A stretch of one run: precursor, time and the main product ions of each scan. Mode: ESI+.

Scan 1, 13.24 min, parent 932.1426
TOP [50-100%]: 439.283,895.571,913.582,914.584
HIGH [15-50%]: 193.159,201.164,213.163,215.179,259.205,457.293,799.475,817.487,818.490,896.576

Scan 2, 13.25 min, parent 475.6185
TOP [50-100%]: 171.117,173.133,183.117,197.132,199.148,209.133,211.149,285.148,439.283,457.294
HIGH [15-50%]: 159.118,187.149,201.128,287.164

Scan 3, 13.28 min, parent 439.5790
TOP [50-100%]: 173.132,183.118,185.133,187.148,197.132,201.163,209.133,211.148,237.163,249.164,251.179,263.180,353.210,421.273

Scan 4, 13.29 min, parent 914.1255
TOP [50-100%]: 193.159,241.195,343.190,439.284,455.278,457.294,895.570,896.573
HIGH [15-50%]: 189.163,199.148,201.163,229.159,421.271,878.565

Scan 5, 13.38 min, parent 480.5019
TOP [50-100%]: 339.288
HIGH [15-50%]: 308.293,340.291
MID [4-15%]: 216.064,265.251,309.298

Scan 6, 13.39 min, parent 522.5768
TOP [50-100%]: 184.074
MID [4-15%]: 185.076,258.111,339.289,504.342,505.347

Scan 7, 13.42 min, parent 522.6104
TOP [50-100%]: 184.074
MID [4-15%]: 185.076,258.110,339.289,504.344,505.347

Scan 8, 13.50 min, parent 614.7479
TOP [50-100%]: 250.126,596.339
HIGH [15-50%]: 268.136,278.121,442.203,460.213,597.343
MID [4-15%]: 251.129,266.121,443.206,461.218,560.317,578.328,598.342

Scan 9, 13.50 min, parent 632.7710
TOP [50-100%]: 250.126,596.341
HIGH [15-50%]: 268.137,278.121,442.204,460.215,597.343,614.351
MID [4-15%]: 251.129,266.121,372.198,461.218,578.329,615.353

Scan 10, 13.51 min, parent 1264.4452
TOP [50-100%]: 614.352
HIGH [15-50%]: 596.340,597.344,615.355
MID [4-15%]: 460.215,598.342,616.354

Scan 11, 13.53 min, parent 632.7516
TOP [50-100%]: 250.126,596.341
HIGH [15-50%]: 251.129,268.137,278.121,442.204,460.215,597.343,614.351
MID [4-15%]: 266.121,443.207,461.218,578.329,615.354

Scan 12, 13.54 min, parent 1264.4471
TOP [50-100%]: 614.351
HIGH [15-50%]: 596.340,597.343,615.354
MID [4-15%]: 460.214,598.343,616.353

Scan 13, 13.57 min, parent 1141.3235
TOP [50-100%]: 596.338,614.349
HIGH [15-50%]: 597.342,615.353
MID [4-15%]: 337.273,460.212,560.322,578.329,598.339,616.350,617.355

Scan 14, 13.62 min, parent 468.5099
TOP [50-100%]: 327.290
HIGH [15-50%]: 296.296,308.332,328.290
MID [4-15%]: 275.093,297.296,309.338,355.192

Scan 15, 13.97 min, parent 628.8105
TOP [50-100%]: 250.126,610.354
HIGH [15-50%]: 268.136,456.222,474.230,611.361,612.357
MID [4-15%]: 251.128,252.122,278.122,386.212,410.214,438.207,592.345

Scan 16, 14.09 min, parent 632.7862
TOP [50-100%]: 250.126,596.341
HIGH [15-50%]: 251.129,266.121,278.121,354.188,372.198,578.329,579.333,597.344
MID [4-15%]: 400.194,442.205,460.214,560.318

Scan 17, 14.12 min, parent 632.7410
TOP [50-100%]: 250.126,596.341
HIGH [15-50%]: 251.130,266.121,278.121,354.189,372.199,460.214,560.319,578.330,579.333,597.344
MID [4-15%]: 430.204,442.204

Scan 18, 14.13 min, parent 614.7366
TOP [50-100%]: 250.126,578.329,596.340
HIGH [15-50%]: 251.129,268.136,278.121,354.190,372.199,460.214,560.319,579.333,597.342,598.342
MID [4-15%]: 442.203

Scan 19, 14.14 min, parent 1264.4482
TOP [50-100%]: 596.340,614.350
HIGH [15-50%]: 597.343,615.353
MID [4-15%]: 578.329,598.342,616.354

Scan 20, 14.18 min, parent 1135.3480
TOP [50-100%]: 596.339,614.349
HIGH [15-50%]: 578.327,597.343,615.354
MID [4-15%]: 250.126,278.121,495.475,560.319,561.321,579.332,598.342,616.352,636.527

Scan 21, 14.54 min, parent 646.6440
TOP [50-100%]: 250.126,592.344,610.354
HIGH [15-50%]: 251.129,368.204,386.215,474.229,574.333,593.346,611.358
MID [4-15%]: 267.127,278.120,384.199,416.223

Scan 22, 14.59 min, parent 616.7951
TOP [50-100%]: 250.126,444.220,598.355
HIGH [15-50%]: 251.129,268.137,278.121,426.209,445.223,580.345,599.358
MID [4-15%]: 266.121,427.212,581.348,600.358

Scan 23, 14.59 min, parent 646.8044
TOP [50-100%]: 250.126,592.345,610.356
HIGH [15-50%]: 251.130,266.122,384.197,386.213,444.222,456.218,474.228,574.333,593.346,598.356,611.358

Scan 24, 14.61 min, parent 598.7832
TOP [50-100%]: 250.126,444.220
HIGH [15-50%]: 268.135,372.197,426.211,445.223,580.345,581.348
MID [4-15%]: 251.128,266.121,354.187,427.211,428.222,562.335

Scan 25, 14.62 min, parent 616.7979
TOP [50-100%]: 250.126,444.220,598.355
HIGH [15-50%]: 268.137,278.121,426.209,445.223,580.345,599.358
MID [4-15%]: 251.129,266.121,427.212,446.223,562.334

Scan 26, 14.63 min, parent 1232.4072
TOP [50-100%]: 598.355
HIGH [15-50%]: 444.220,599.358
MID [4-15%]: 445.223,462.231,562.336,580.344,581.347,600.358

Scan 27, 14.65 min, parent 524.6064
TOP [50-100%]: 184.074
HIGH [15-50%]: 341.305,506.358
MID [4-15%]: 185.078,186.080,258.111,342.307,447.282,507.365

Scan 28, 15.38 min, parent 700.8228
TOP [50-100%]: 559.506
HIGH [15-50%]: 558.522,560.511
MID [4-15%]: 261.258,263.241,279.268,302.281,306.279,540.511,541.517,561.515

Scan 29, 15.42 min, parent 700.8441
TOP [50-100%]: 559.507,560.511
HIGH [15-50%]: 540.514,558.522
MID [4-15%]: 177.161,229.146,279.267,304.302,306.278,547.510,561.513

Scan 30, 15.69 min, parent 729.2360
TOP [50-100%]: 588.534
HIGH [15-50%]: 285.257,302.283,364.321,559.508,570.523,586.518,587.520,589.537
MID [4-15%]: 304.299,568.506,569.511,571.528,590.546

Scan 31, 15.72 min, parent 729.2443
TOP [50-100%]: 570.521,586.518,588.533
HIGH [15-50%]: 285.258,302.284,364.320,568.508,571.526,587.523,589.535,590.541
MID [4-15%]: 362.304,365.323,559.506

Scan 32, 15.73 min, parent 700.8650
TOP [50-100%]: 559.508
HIGH [15-50%]: 558.520,560.510
MID [4-15%]: 279.266,285.260,302.283,304.297,306.277,321.276,334.313,540.514,541.517,542.524,561.512

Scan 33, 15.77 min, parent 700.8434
TOP [50-100%]: 559.507
HIGH [15-50%]: 560.511
MID [4-15%]: 279.266,304.300,306.279,332.294,334.312,395.254,540.512,541.516,558.523,561.515

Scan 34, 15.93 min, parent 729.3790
TOP [50-100%]: 588.534
HIGH [15-50%]: 285.257,364.320,570.523,571.524,586.519,589.537
MID [4-15%]: 302.284,362.305,559.510,568.507,572.532,587.522,590.543

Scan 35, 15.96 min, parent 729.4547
TOP [50-100%]: 588.534
HIGH [15-50%]: 285.257,364.320,570.523,571.526,586.519,589.536
MID [4-15%]: 302.284,304.299,362.305,559.507,568.507,587.520,590.541

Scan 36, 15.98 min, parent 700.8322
TOP [50-100%]: 559.507
HIGH [15-50%]: 558.522,560.512
MID [4-15%]: 263.236,279.272,303.288,306.280,395.255,540.512,542.524,547.508,557.494,561.514

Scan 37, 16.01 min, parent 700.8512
TOP [50-100%]: 559.507
HIGH [15-50%]: 560.511
MID [4-15%]: 263.237,279.269,285.258,304.301,306.279,395.258,540.512,541.516,558.523,561.516

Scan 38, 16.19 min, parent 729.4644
TOP [50-100%]: 570.522,588.533
HIGH [15-50%]: 285.258,364.320,571.527,586.519,587.522,589.537
MID [4-15%]: 286.262,302.285,304.299,552.509,568.507,590.541

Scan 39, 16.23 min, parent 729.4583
TOP [50-100%]: 588.533
HIGH [15-50%]: 285.257,364.320,570.523,571.526,586.518,589.536
MID [4-15%]: 302.283,304.300,559.508,568.509,572.530,587.521,590.541

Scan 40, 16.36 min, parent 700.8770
TOP [50-100%]: 559.508
HIGH [15-50%]: 560.510
MID [4-15%]: 279.269,306.280,307.285,540.513,542.526,558.527,561.515

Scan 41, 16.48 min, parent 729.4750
TOP [50-100%]: 588.533
HIGH [15-50%]: 285.257,570.522,586.517,589.537
MID [4-15%]: 302.283,304.301,362.305,364.320,569.510,571.524,587.521,590.541,711.536

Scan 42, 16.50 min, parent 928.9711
TOP [50-100%]: 910.582,911.585
HIGH [15-50%]: 568.328,570.341,814.489,892.571,893.575,912.589
MID [4-15%]: 552.327,571.346,572.349,586.336,745.445,832.502

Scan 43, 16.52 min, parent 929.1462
TOP [50-100%]: 910.583,911.585
HIGH [15-50%]: 570.339,814.488,892.569,912.587
MID [4-15%]: 490.246,552.334,568.326,586.337,729.557,744.443,815.489,893.572

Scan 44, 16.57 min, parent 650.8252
TOP [50-100%]: 509.492
HIGH [15-50%]: 510.496
MID [4-15%]: 211.244,268.264,269.267,383.254,511.496

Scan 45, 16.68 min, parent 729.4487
TOP [50-100%]: 588.534
HIGH [15-50%]: 364.321,570.523,571.527,586.519,587.523,589.537
MID [4-15%]: 285.258,302.284,304.301,362.305,552.510,568.508,590.545

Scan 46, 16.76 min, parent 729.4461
TOP [50-100%]: 588.534
HIGH [15-50%]: 285.258,304.299,570.524,571.528,586.518,589.537
MID [4-15%]: 302.284,362.304,364.320,559.507,568.507,587.522,590.543

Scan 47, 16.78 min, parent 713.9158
TOP [50-100%]: 572.539
HIGH [15-50%]: 285.256,302.284,348.325,554.529,555.531,556.543,573.540,574.519,574.552
MID [4-15%]: 304.298,350.305,575.555,576.532

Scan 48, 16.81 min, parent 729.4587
TOP [50-100%]: 588.533
HIGH [15-50%]: 285.256,364.321,568.507,570.524,571.526,586.518,589.536,590.544
MID [4-15%]: 302.284,304.299,362.305,559.505,587.522

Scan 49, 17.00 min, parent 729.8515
TOP [50-100%]: 588.534
HIGH [15-50%]: 285.257,570.523,586.519,589.537,590.542
MID [4-15%]: 302.283,304.299,364.319,552.512,559.508,568.508,571.529,587.521

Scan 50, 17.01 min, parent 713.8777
TOP [50-100%]: 572.538
HIGH [15-50%]: 302.285,304.300,348.326,554.529,555.532,556.545,573.542,574.551,576.534
MID [4-15%]: 285.257,558.524,574.519,575.556

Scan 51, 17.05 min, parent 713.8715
TOP [50-100%]: 572.539
HIGH [15-50%]: 302.284,304.299,554.529,573.541,574.552,576.534
MID [4-15%]: 348.325,509.492,555.532,556.541,558.524,574.519,575.556

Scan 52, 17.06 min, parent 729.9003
TOP [50-100%]: 588.534
HIGH [15-50%]: 285.257,302.283,304.299,362.304,364.321,570.522,586.518,587.520,589.537
MID [4-15%]: 552.512,559.509,571.528,590.545

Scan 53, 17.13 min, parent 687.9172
TOP [50-100%]: 547.507
HIGH [15-50%]: 548.511
MID [4-15%]: 279.269,305.284,306.279,337.273,338.277,383.256,395.253,549.515,685.465

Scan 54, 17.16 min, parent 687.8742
TOP [50-100%]: 547.507
HIGH [15-50%]: 548.510,685.463
MID [4-15%]: 305.288,306.281,337.274,353.232,383.256,395.253,426.297,546.524,549.512,643.506,650.513

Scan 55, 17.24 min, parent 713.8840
TOP [50-100%]: 572.539
HIGH [15-50%]: 302.284,348.326,554.528,555.531,573.541,574.550,576.534
MID [4-15%]: 285.257,304.299,556.539,558.523,574.524,575.558

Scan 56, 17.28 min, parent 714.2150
TOP [50-100%]: 554.528,572.539,573.542
HIGH [15-50%]: 285.257,302.284,304.299,348.326,555.531,556.542,574.554,576.533
MID [4-15%]: 558.521,574.520,575.556

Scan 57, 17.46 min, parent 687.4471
TOP [50-100%]: 547.508
HIGH [15-50%]: 395.253,548.511,643.505
MID [4-15%]: 279.269,305.285,306.282,545.530,549.514,644.508,650.510,651.518,660.529,685.460

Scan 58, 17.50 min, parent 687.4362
TOP [50-100%]: 547.507,548.509
HIGH [15-50%]: 395.256,549.514
MID [4-15%]: 173.021,263.236,280.271,305.283,306.281,396.259,545.524,637.404,643.506,685.461

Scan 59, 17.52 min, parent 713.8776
TOP [50-100%]: 572.538
HIGH [15-50%]: 302.283,304.300,348.325,554.527,555.533,556.541,558.522,573.539,574.551,576.534
MID [4-15%]: 285.258,574.525,575.553

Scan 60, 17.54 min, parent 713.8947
TOP [50-100%]: 572.540
HIGH [15-50%]: 304.299,348.326,554.529,555.532,573.540,574.552,576.535
MID [4-15%]: 302.285,350.304,556.541,558.523,574.522,575.555

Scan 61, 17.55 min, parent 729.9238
TOP [50-100%]: 588.533
HIGH [15-50%]: 285.257,302.284,304.299,570.522,570.558,571.526,588.569,589.537,590.543
MID [4-15%]: 364.320,559.508,572.533,586.517

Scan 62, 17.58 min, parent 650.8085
TOP [50-100%]: 509.492
HIGH [15-50%]: 510.495
MID [4-15%]: 268.263,383.255,511.498

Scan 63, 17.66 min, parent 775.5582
TOP [50-100%]: 584.503,602.513
HIGH [15-50%]: 566.493,567.498,585.506,586.512,603.516,614.510
MID [4-15%]: 283.241,292.264,318.280,548.479,604.526,650.508

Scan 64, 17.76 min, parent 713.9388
TOP [50-100%]: 572.539,573.540
HIGH [15-50%]: 302.283,304.299,348.324,554.528,555.532,556.543,574.551,576.530
MID [4-15%]: 285.257,349.331,558.521,575.557

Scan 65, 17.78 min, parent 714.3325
TOP [50-100%]: 572.539
HIGH [15-50%]: 302.283,304.299,348.326,554.527,555.531,556.542,573.540,574.550,576.535
MID [4-15%]: 285.258,305.306,558.522,575.555

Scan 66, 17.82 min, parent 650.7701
TOP [50-100%]: 509.492
HIGH [15-50%]: 510.495
MID [4-15%]: 268.264,383.254,511.499

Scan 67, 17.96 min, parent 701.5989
TOP [50-100%]: 542.527,560.538
HIGH [15-50%]: 304.299,334.310,543.531,559.506,561.541
MID [4-15%]: 305.302,335.312,557.489,562.544,640.505,683.545,684.551

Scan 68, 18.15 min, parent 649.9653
TOP [50-100%]: 509.492
HIGH [15-50%]: 510.496
MID [4-15%]: 268.263,269.284,279.266,383.254,511.499,605.488,606.493,622.517,623.520

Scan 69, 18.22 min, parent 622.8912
TOP [50-100%]: 255.267,269.284,579.473
HIGH [15-50%]: 256.270,271.263,285.279,369.239,580.478
MID [4-15%]: 241.251,270.286,272.267,286.280,351.231,481.496

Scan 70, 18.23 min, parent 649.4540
TOP [50-100%]: 509.491
HIGH [15-50%]: 510.494,605.489
MID [4-15%]: 261.258,267.269,268.264,269.282,279.267,285.278,383.256,395.253,511.500,579.475,606.492

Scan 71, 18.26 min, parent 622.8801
TOP [50-100%]: 255.268,269.283,579.472
HIGH [15-50%]: 256.271,270.285,271.263,285.279,365.246,369.239,481.496,580.475
MID [4-15%]: 197.226,286.282,383.255

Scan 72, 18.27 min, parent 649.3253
TOP [50-100%]: 509.491
HIGH [15-50%]: 269.282,510.494,605.489,606.492
MID [4-15%]: 263.273,268.262,279.267,285.280,365.246,383.255,507.519,511.495,579.473

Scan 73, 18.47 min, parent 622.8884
TOP [50-100%]: 255.268,269.284,579.474,580.477
HIGH [15-50%]: 256.271,270.288,271.263,369.238,481.496
MID [4-15%]: 197.225,241.251,285.279,365.242,383.255

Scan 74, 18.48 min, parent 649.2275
TOP [50-100%]: 509.492,510.495
HIGH [15-50%]: 269.284,279.268,383.254,605.489,606.495
MID [4-15%]: 173.021,255.268,268.262,285.279,365.241,579.474,647.483

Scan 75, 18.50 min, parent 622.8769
TOP [50-100%]: 255.268,269.284,579.473
HIGH [15-50%]: 256.271,271.264,285.278,369.239,481.498,580.477
MID [4-15%]: 197.225,270.287,365.246,370.245,581.481

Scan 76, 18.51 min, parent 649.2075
TOP [50-100%]: 509.493
HIGH [15-50%]: 269.283,510.495,605.488,606.492
MID [4-15%]: 261.257,268.264,279.267,280.271,285.279,286.281,383.255,395.253,511.492

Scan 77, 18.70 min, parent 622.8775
TOP [50-100%]: 255.268,269.284,579.474
HIGH [15-50%]: 256.272,270.287,271.263,285.278,365.244,369.239,580.477
MID [4-15%]: 241.251,351.229,481.495,581.481

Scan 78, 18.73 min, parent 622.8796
TOP [50-100%]: 255.268,269.283,579.474
HIGH [15-50%]: 256.270,270.286,271.263,285.279,369.240,481.496,580.478
MID [4-15%]: 180.043,365.245,383.254,581.480

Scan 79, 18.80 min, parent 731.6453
TOP [50-100%]: 590.549
HIGH [15-50%]: 304.299,364.321,572.538,573.542,588.569,591.553
MID [4-15%]: 287.273,305.304,365.323,570.560,588.534,589.573,592.555

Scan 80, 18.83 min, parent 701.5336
TOP [50-100%]: 355.069,560.539
HIGH [15-50%]: 223.063,281.050,304.299,341.017,356.069,357.068,371.101,429.088,542.527,559.507,561.525,562.528

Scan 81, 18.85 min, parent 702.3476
TOP [50-100%]: 355.069,559.508,560.539,561.526
HIGH [15-50%]: 266.998,281.050,304.299,334.310,341.017,356.069,371.101,429.088,542.528,560.511

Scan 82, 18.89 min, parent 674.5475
TOP [50-100%]: 671.485,672.489
HIGH [15-50%]: 383.256,507.402,533.493,535.507,622.513
MID [4-15%]: 467.371,508.407,534.495,536.510,537.521,631.504,674.545

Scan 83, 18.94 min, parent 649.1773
TOP [50-100%]: 509.491
HIGH [15-50%]: 269.283,279.267,510.496,605.488
MID [4-15%]: 270.288,275.201,283.264,339.290,383.255,395.256,606.494,607.501,622.500

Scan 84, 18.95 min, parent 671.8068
TOP [50-100%]: 529.459,530.463
HIGH [15-50%]: 229.143,269.283,305.283,313.277,383.254,467.371,531.475,533.494,535.507,631.506,632.501,669.467

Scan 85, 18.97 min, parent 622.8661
TOP [50-100%]: 255.268,269.283,579.475
HIGH [15-50%]: 256.272,271.262,285.278,369.238,481.497,580.478
MID [4-15%]: 241.252,270.287,286.283,383.253,581.478

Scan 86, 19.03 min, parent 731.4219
TOP [50-100%]: 572.538,590.549
HIGH [15-50%]: 287.272,304.299,364.320,570.558,573.541,588.568,591.553
MID [4-15%]: 305.303,365.323,588.535,589.569,592.553

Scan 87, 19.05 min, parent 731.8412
TOP [50-100%]: 304.299,572.538,590.550
HIGH [15-50%]: 364.319,570.561,573.542,588.534,588.569,591.552,592.556
MID [4-15%]: 362.339,570.524,587.539,589.570

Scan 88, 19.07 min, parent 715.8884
TOP [50-100%]: 574.554
HIGH [15-50%]: 304.299,348.325,556.544,557.546,575.558
MID [4-15%]: 305.302,349.330,558.548,572.536,575.503,576.559,577.551,654.519

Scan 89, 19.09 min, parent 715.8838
TOP [50-100%]: 556.544,574.555
HIGH [15-50%]: 304.300,348.326,557.548,575.558
MID [4-15%]: 287.272,305.302,349.328,572.538,573.544,576.562,654.521,697.563

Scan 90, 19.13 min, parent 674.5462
TOP [50-100%]: 383.254,533.491,535.506,671.484,672.487,674.547
HIGH [15-50%]: 247.240,249.255,285.278,307.299,337.266,536.511,622.518,631.503

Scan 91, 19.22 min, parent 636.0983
TOP [50-100%]: 337.273
HIGH [15-50%]: 269.284,338.277,593.490,599.503,600.506
MID [4-15%]: 173.022,263.236,270.284,285.279,339.288,383.254,594.492,634.510

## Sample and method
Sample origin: Sorangium cellulosum
MS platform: maXis 4G
This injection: method: auto-MS2; strain: So ceGT47; medium: A medium; extract: culture extract
Project: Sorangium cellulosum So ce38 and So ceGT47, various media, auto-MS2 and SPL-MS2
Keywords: myxobacteria, Sorangium cellulosum, SPL-MS2
MassIVE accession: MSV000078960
